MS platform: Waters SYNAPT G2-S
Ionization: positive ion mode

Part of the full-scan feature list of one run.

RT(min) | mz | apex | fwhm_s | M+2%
4.30 | 279.2089 | 6.4e2 | 29 | -
4.30 | 634.1928 | 6.2e2 | 69 | -
4.30 | 201.1633 | 5.2e2 | 37 | -
4.30 | 185.0962 | 5.2e2 | 45 | -
4.30 | 154.0759 | 5.1e2 | 61 | -
4.30 | 362.2736 | 4.9e2 | 29 | -
4.38 | 263.1788 | 1.0e3 | 124 | -
4.38 | 195.1212 | 8.5e2 | 49 | -
4.38 | 168.0813 | 8.4e2 | 54 | -
4.38 | 650.1711 | 8.1e2 | 45 | -
4.38 | 285.3338 | 7.8e2 | 152 | -
4.38 | 536.3243 | 7.7e2 | 45 | -
4.38 | 625.5104 | 7.5e2 | 29 | -
4.38 | 420.2190 | 7.2e2 | 66 | -
4.38 | 168.0932 | 7.1e2 | 20 | -
4.38 | 129.0693 | 7.0e2 | 115 | -
4.38 | 294.2064 | 6.6e2 | 103 | -
4.38 | 327.0773 | 6.0e2 | 57 | -
4.38 | 192.0805 | 5.9e2 | 29 | -
4.38 | 170.1070 | 5.2e2 | 32 | -
4.38 | 416.0335 | 5.2e2 | 29 | -
4.44 | 783.1451 | 7.7e2 | 115 | -
4.44 | 156.0925 | 7.1e2 | 98 | -
4.44 | 198.9667 | 6.0e2 | 15 | -
4.44 | 726.2356 | 5.9e2 | 49 | -
4.44 | 173.1324 | 5.5e2 | 86 | -
4.44 | 207.1171 | 5.3e2 | 112 | -
4.44 | 373.2715 | 4.2e2 | 42 | -
4.49 | 297.0455 | 1.1e3 | 52 | -
4.49 | 782.1513 | 1.0e3 | 37 | -
4.49 | 219.0362 | 1.0e3 | 24 | -
4.49 | 196.9837 | 8.8e2 | 24 | -
4.49 | 463.3041 | 5.8e2 | 119 | -
4.49 | 137.2802 | 5.4e2 | 40 | -
4.49 | 693.1772 | 5.2e2 | 74 | -
4.49 | 343.2946 | 4.7e2 | 57 | -
4.49 | 234.9396 | 4.4e2 | 20 | -
4.58 | 137.3169 | 1.1e3 | 29 | -
4.58 | 538.1626 | 7.9e2 | 73 | -
4.58 | 137.2850 | 7.8e2 | 20 | -
4.58 | 137.1073 | 7.1e2 | 40 | -
4.58 | 137.1336 | 6.3e2 | 42 | -
4.58 | 271.0913 | 6.2e2 | 20 | -
4.58 | 295.0657 | 5.9e2 | 25 | -
4.58 | 137.3544 | 5.6e2 | 32 | -
4.58 | 137.2482 | 5.6e2 | 24 | -
4.58 | 652.4109 | 4.5e2 | 29 | -
4.58 | 138.0299 | 4.2e2 | 20 | -
4.58 | 221.1334 | 3.7e2 | 29 | -
4.63 | 188.1765 | 1.3e3 | 20 | -
4.63 | 137.3027 | 1.2e3 | 32 | -
4.63 | 727.2243 | 8.8e2 | 95 | -
4.63 | 135.0667 | 8.7e2 | 32 | -
4.63 | 212.2370 | 8.2e2 | 169 | -
4.63 | 173.0725 | 7.9e2 | 29 | -
4.63 | 100.0762 | 7.2e2 | 66 | -
4.63 | 181.0096 | 7.1e2 | 24 | -
4.63 | 137.2738 | 5.7e2 | 25 | -
4.63 | 137.2233 | 5.4e2 | 29 | -
4.63 | 710.2050 | 5.1e2 | 60 | -
4.71 | 134.1178 | 1.2e3 | 103 | -
4.71 | 192.1385 | 7.6e2 | 173 | -
4.71 | 368.4239 | 6.1e2 | 103 | -
4.71 | 132.0808 | 5.5e2 | 20 | -
4.71 | 399.2481 | 5.4e2 | 41 | -
4.77 | 206.1175 | 5.9e2 | 134 | -
4.77 | 237.2318 | 5.2e2 | 122 | -
4.77 | 324.3251 | 4.8e2 | 54 | -
4.77 | 431.2743 | 4.1e2 | 24 | -
4.77 | 764.2177 | 3.8e2 | 28 | -
4.77 | 149.0453 | 3.5e2 | 52 | -
4.77 | 210.1565 | 3.3e2 | 21 | -
4.85 | 332.2407 | 8.2e2 | 25 | -
4.85 | 596.2976 | 8.1e2 | 61 | -
4.85 | 182.1906 | 5.8e2 | 78 | -
4.85 | 537.1696 | 5.8e2 | 28 | -
4.85 | 343.9916 | 4.6e2 | 149 | -
4.85 | 151.0968 | 3.7e2 | 72 | -
4.91 | 154.0720 | 8.9e2 | 20 | -
4.91 | 464.9847 | 5.8e2 | 24 | -
4.91 | 268.9786 | 5.1e2 | 37 | -
4.91 | 126.0915 | 5.1e2 | 24 | -
4.91 | 512.4111 | 4.1e2 | 40 | -
4.97 | 391.2819 | 1.0e3 | 32 | -
4.97 | 466.9808 | 7.6e2 | 24 | -
4.97 | 400.9844 | 4.7e2 | 60 | -
4.97 | 362.9744 | 3.0e2 | 20 | -
5.05 | 356.0694 | 1.3e3 | 184 | -
5.05 | 395.0464 | 1.2e3 | 17 | -
5.05 | 389.0522 | 1.1e3 | 17 | -
5.05 | 285.0458 | 9.1e2 | 17 | -
5.05 | 715.0615 | 7.8e2 | 17 | -
5.05 | 283.0513 | 7.7e2 | 28 | -
5.05 | 179.0400 | 7.6e2 | 20 | -
5.05 | 360.9759 | 7.4e2 | 20 | -
5.05 | 181.0370 | 6.7e2 | 33 | -
5.05 | 227.1844 | 4.4e2 | 28 | -
5.05 | 411.9795 | 4.0e2 | 24 | -
5.05 | 311.2036 | 3.7e2 | 73 | -
5.05 | 121.0398 | 3.5e2 | 57 | -
5.05 | 489.0543 | 3.2e2 | 53 | -
5.05 | 237.0785 | 3.1e2 | 40 | -
5.05 | 796.7355 | 3.0e2 | 49 | -
5.11 | 283.0473 | 1.1e3 | 53 | -
5.11 | 442.0547 | 9.1e2 | 17 | -
5.11 | 413.9779 | 6.2e2 | 25 | -
5.11 | 269.2273 | 4.6e2 | 28 | -
5.11 | 172.0974 | 4.4e2 | 28 | -
5.19 | 416.0363 | 7.7e2 | 82 | -
5.19 | 371.0637 | 7.3e2 | 137 | -
5.19 | 838.2282 | 6.8e2 | 21 | -
5.19 | 324.9847 | 5.6e2 | 52 | -
5.19 | 306.3061 | 4.5e2 | 162 | -
5.19 | 101.0597 | 4.4e2 | 44 | -
5.19 | 504.1059 | 4.2e2 | 37 | -
5.19 | 241.2720 | 3.9e2 | 37 | -
5.25 | 758.5713 | 6.3e2 | 53 | -
5.25 | 417.0338 | 4.6e2 | 81 | -
5.25 | 280.0954 | 4.4e2 | 94 | -
5.25 | 371.2545 | 4.0e2 | 57 | -
5.25 | 242.2845 | 3.7e2 | 94 | -
5.25 | 253.1952 | 3.4e2 | 20 | -
5.25 | 103.0758 | 3.2e2 | 37 | -
5.25 | 690.1926 | 2.9e2 | 44 | -
5.33 | 429.0875 | 8.9e2 | 74 | -
5.33 | 354.2836 | 5.8e2 | 49 | -
5.33 | 112.0511 | 4.6e2 | 15 | -
5.33 | 371.1014 | 4.5e2 | 52 | -
5.33 | 210.1585 | 4.2e2 | 15 | -
5.33 | 476.3055 | 4.2e2 | 62 | -
5.33 | 152.0714 | 3.7e2 | 25 | -
5.33 | 460.2499 | 3.4e2 | 28 | -
5.33 | 388.2519 | 2.9e2 | 20 | -
5.39 | 218.9896 | 1.3e3 | 20 | -
5.39 | 160.1334 | 1.1e3 | 17 | -
5.39 | 763.2239 | 7.1e2 | 44 | -
5.39 | 268.2650 | 6.9e2 | 32 | -
5.39 | 297.2168 | 6.7e2 | 60 | -
5.39 | 203.0143 | 6.0e2 | 17 | -
5.39 | 764.2065 | 4.4e2 | 41 | -
5.39 | 309.1909 | 4.4e2 | 25 | -
5.39 | 287.2367 | 4.0e2 | 32 | -
5.39 | 176.1074 | 3.6e2 | 98 | -
5.39 | 810.7520 | 3.6e2 | 35 | -
5.39 | 577.3703 | 3.5e2 | 24 | -
5.39 | 468.3860 | 3.4e2 | 40 | -
5.39 | 153.1391 | 3.1e2 | 40 | -
5.39 | 203.1780 | 2.2e2 | 25 | -
5.44 | 197.0073 | 1.3e3 | 25 | -
5.44 | 781.1532 | 9.6e2 | 60 | -
5.44 | 131.0858 | 3.6e2 | 35 | -
5.44 | 120.0812 | 2.7e2 | 33 | -
5.44 | 315.1786 | 2.7e2 | 77 | -
5.44 | 223.2164 | 2.6e2 | 24 | -
5.52 | 779.1450 | 1.2e3 | 62 | -
5.52 | 114.8935 | 8.6e2 | 52 | -
5.52 | 371.2259 | 7.5e2 | 62 | -
5.52 | 623.3053 | 5.0e2 | 35 | -
5.52 | 349.1837 | 3.9e2 | 85 | -
5.52 | 218.1076 | 3.7e2 | 44 | -
5.58 | 550.6267 | 1.3e3 | 85 | -
5.58 | 124.0866 | 7.4e2 | 28 | -
5.58 | 737.3235 | 5.2e2 | 25 | -
5.58 | 697.2189 | 4.5e2 | 33 | -
5.58 | 271.1518 | 4.2e2 | 40 | -
5.66 | 659.2514 | 1.3e3 | 33 | -
5.66 | 762.2056 | 1.0e3 | 45 | -
5.66 | 661.2620 | 7.8e2 | 40 | -
5.66 | 322.2100 | 7.3e2 | 28 | -
5.66 | 331.2084 | 7.3e2 | 60 | -
5.66 | 453.2088 | 6.9e2 | 57 | -
5.66 | 689.1984 | 6.8e2 | 201 | -
5.66 | 194.1170 | 6.2e2 | 45 | -
5.66 | 138.0916 | 5.8e2 | 77 | -
5.66 | 782.1482 | 4.4e2 | 64 | -
5.72 | 226.1435 | 8.9e2 | 85 | -
5.72 | 124.0874 | 7.3e2 | 107 | -
5.72 | 432.2789 | 6.1e2 | 57 | -
5.72 | 497.2346 | 5.5e2 | 89 | -
5.72 | 289.1424 | 3.2e2 | 28 | -
5.80 | 277.1038 | 1.3e3 | 72 | -
5.80 | 304.2120 | 9.7e2 | 28 | -
5.80 | 166.0329 | 8.8e2 | 20 | -
5.80 | 431.2719 | 8.7e2 | 37 | -
5.80 | 727.2267 | 6.9e2 | 49 | -
5.80 | 645.2948 | 5.7e2 | 33 | -
5.80 | 116.1076 | 5.5e2 | 15 | -
5.80 | 399.2515 | 5.0e2 | 80 | -
5.80 | 363.3096 | 4.7e2 | 44 | -
5.80 | 477.3561 | 4.2e2 | 69 | -
5.80 | 275.1095 | 2.9e2 | 32 | -
5.86 | 431.2786 | 1.1e3 | 24 | -
5.86 | 271.0740 | 9.3e2 | 17 | -
5.86 | 752.2341 | 8.9e2 | 45 | -
5.86 | 111.0921 | 6.7e2 | 62 | -
5.86 | 551.6304 | 6.0e2 | 122 | -
5.86 | 280.1901 | 5.7e2 | 32 | -
5.86 | 677.2428 | 5.5e2 | 53 | -
5.86 | 192.1393 | 5.3e2 | 70 | -
5.86 | 379.1930 | 4.9e2 | 25 | -
